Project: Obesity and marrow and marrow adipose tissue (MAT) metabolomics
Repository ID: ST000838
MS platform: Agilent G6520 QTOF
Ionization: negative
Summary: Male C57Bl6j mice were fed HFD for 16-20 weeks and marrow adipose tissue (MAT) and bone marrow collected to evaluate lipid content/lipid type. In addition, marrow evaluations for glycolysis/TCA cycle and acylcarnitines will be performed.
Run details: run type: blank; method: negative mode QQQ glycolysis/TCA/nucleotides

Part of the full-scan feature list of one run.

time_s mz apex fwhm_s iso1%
1117 591.3 3.1e2 15 -
1117 500.3 2.6e2 5 -
1118 460.2 5.2e2 32 -
1118 297.8 4.9e2 11 -
1118 235.9 4.7e2 20 -
1118 532.3 4.6e2 16 -
1118 201.8 4.6e2 10 -
1118 214.9 4.1e2 8 -
1118 331.1 3.8e2 11 -
1118 390.2 3.5e2 17 -
1118 331.1 3.5e2 8 -
1118 528.3 2.8e2 14 -
1119 531.3 5.5e2 144 -
1119 326.0 4.7e2 16 -
1119 673.3 4.3e2 34 -
1119 546.3 3.6e2 17 -
1120 253.1 5.4e2 64 -
1120 485.3 5.3e2 30 -
1120 544.3 4.4e2 10 -
1120 375.2 3.7e2 16 -
1120 511.3 3.6e2 10 -
1120 476.3 3.3e2 9 -
1120 558.3 2.9e2 11 -
1121 502.3 5.5e2 36 -
1121 474.3 4.7e2 16 -
1121 424.9 4.0e2 11 -
1121 401.2 3.9e2 15 -
1121 605.3 3.6e2 8 -
1121 288.1 3.2e2 11 -
1121 403.2 3.1e2 5 -
1122 671.3 4.6e2 62 -
1122 398.9 4.1e2 18 -
1122 663.3 3.9e2 28 -
1123 516.3 4.4e2 24 -
1123 636.4 3.5e2 15 -
1123 332.9 2.8e2 10 -
1124 233.1 5.0e2 7 -
1125 367.9 5.3e2 17 -
1125 697.3 3.2e2 14 -
1126 477.3 5.1e2 33 -
